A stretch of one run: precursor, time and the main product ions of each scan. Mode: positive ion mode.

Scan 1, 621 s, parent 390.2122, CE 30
88.1121|14.0 / 129.8703|9.1 / 149.0233|100.0 / 318.9050|9.3

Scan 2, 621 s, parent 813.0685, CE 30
86.0966|8.1 / 120.1546|3.6 / 125.0001|4.0 / 184.0524|6.8 / 184.0731|100.0 / 185.0772|31.1 / 186.0778|27.9 / 187.0811|4.6 / 342.2345|3.3 / 344.3507|3.3 / 486.0148|4.1

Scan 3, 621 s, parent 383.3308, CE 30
155.9290|24.3 / 162.9376|29.0 / 266.2202|27.3 / 298.0815|24.9 / 383.3308|100.0

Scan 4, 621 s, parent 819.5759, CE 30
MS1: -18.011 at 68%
86.0964|3.2 / 184.0731|100.0

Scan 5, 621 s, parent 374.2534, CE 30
62.3142|84.5 / 66.9242|86.4 / 71.5941|80.3 / 74.0957|95.1 / 105.3394|92.9 / 118.2608|100.0 / 125.6399|92.5 / 186.2129|97.4

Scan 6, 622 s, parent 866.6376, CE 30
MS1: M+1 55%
184.0731|100.0 / 808.5833|5.8

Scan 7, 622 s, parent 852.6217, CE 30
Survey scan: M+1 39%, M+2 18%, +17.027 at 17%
123.1169|5.2 / 184.0525|6.6 / 184.0730|100.0 / 368.3525|9.1 / 369.3566|5.8 / 472.6816|4.2 / 534.2080|3.8 / 590.8983|3.8 / 794.5701|5.8 / 822.7362|4.5 / 852.6330|8.2

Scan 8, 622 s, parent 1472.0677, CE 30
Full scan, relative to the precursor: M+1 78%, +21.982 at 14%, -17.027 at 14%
171.0144|5.1 / 184.0731|100.0 / 185.0764|8.0 / 541.1708|4.9 / 1433.9915|4.9

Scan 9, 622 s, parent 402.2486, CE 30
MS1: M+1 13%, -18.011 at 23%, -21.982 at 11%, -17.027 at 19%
58.0006|96.0 / 60.0135|89.1 / 88.1125|100.0 / 176.8794|92.4

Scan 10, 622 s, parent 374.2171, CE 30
54.2340|42.2 / 74.8452|42.2 / 88.1116|100.0 / 102.1064|45.2 / 135.5038|44.8 / 289.4337|43.1

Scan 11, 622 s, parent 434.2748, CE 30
80.0491|63.3 / 88.1117|100.0 / 131.9778|57.0 / 159.9351|55.5 / 387.3309|60.5

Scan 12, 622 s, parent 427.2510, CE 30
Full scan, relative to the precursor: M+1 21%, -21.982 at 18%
86.1072|34.3 / 268.0153|28.8 / 365.8772|30.1 / 394.0225|27.6 / 427.2542|100.0

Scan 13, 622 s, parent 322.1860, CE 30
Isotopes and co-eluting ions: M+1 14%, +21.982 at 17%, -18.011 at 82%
59.5510|88.3 / 67.8774|82.6 / 89.1742|88.1 / 94.1397|75.0 / 98.7074|81.5 / 186.4197|100.0

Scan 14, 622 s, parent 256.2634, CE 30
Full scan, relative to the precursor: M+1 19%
55.6391|19.6 / 59.0516|18.8 / 75.4339|16.6 / 256.2630|100.0

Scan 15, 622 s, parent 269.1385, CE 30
50.9417|98.7 / 90.9139|76.9 / 91.6044|83.0 / 93.1900|85.0 / 166.5586|100.0

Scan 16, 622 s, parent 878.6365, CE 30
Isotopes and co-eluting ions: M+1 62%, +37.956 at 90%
178.9249|7.8 / 184.0733|100.0 / 218.2379|9.3 / 234.0172|8.9 / 333.2518|9.0 / 508.5394|8.5

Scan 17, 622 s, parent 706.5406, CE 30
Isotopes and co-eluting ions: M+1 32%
184.0731|100.0 / 207.8364|3.0 / 251.9032|3.2 / 370.0522|3.0 / 399.9363|3.3 / 539.1913|3.3

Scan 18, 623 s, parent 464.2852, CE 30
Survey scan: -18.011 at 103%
50.7230|89.8 / 55.4891|96.1 / 158.7688|88.5 / 185.5165|96.4 / 295.7138|100.0 / 460.3321|94.9

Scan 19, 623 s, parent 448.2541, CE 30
50.8630|69.3 / 53.7719|67.6 / 88.1123|100.0 / 100.6967|70.6 / 138.8441|89.5 / 142.7233|69.4 / 154.5310|71.5 / 259.0596|70.2

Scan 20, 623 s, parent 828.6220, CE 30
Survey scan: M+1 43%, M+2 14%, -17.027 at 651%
129.0769|5.1 / 176.0352|4.8 / 184.0731|100.0 / 526.3297|7.5 / 720.6606|4.9

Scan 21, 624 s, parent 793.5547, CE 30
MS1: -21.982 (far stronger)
86.0963|3.9 / 146.9815|4.3 / 184.0732|100.0 / 610.4902|4.2

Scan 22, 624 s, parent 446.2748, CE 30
83.9719|58.8 / 88.1116|100.0 / 135.0182|50.1 / 136.8650|54.5

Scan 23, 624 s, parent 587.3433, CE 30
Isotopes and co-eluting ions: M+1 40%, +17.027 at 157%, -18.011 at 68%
62.4261|98.5 / 113.1834|94.1 / 124.8107|100.0

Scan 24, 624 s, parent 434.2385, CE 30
88.1116|100.0 / 204.2557|65.8 / 215.8491|60.6 / 298.8465|67.9

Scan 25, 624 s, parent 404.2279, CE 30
55.9409|65.0 / 82.9481|66.6 / 88.1115|100.0 / 344.0833|66.8

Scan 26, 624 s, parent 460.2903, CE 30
110.0723|68.5 / 159.0643|84.6 / 162.1938|64.4 / 383.3181|100.0

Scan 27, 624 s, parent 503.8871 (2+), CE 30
105.7429|17.8 / 115.9210|22.7 / 118.0264|23.2 / 123.4135|20.3 / 202.1081|24.1 / 340.3192|100.0 / 503.8861|83.0 / 545.4046|22.7 / 585.3709|38.2 / 823.6046|37.8 / 876.0344|21.1

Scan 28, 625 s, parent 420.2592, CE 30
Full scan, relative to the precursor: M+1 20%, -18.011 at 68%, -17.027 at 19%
61.1001|94.0 / 166.5616|100.0

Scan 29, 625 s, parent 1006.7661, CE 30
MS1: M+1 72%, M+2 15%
123.1169|16.2 / 340.3219|64.6 / 385.2702|25.3 / 467.3471|8.6 / 623.5001|20.4 / 705.5742|16.5 / 1006.7634|100.0

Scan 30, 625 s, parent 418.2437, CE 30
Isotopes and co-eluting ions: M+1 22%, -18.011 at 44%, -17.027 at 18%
51.6267|98.8 / 53.0897|93.9 / 65.6678|98.1 / 102.6937|97.6 / 157.9145|100.0 / 200.5299|91.8 / 224.6364|87.2

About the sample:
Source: Caenorhabditis elegans
Mass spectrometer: Thermo Orbitrap ID-X Tribrid
Medium: NGM plates with OP50, 51 mM NaCl
Time: day 1 adult
Method: positive mode lipidomics, C18
Genotype: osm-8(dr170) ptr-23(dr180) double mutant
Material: whole worms (day 1 adults)
Run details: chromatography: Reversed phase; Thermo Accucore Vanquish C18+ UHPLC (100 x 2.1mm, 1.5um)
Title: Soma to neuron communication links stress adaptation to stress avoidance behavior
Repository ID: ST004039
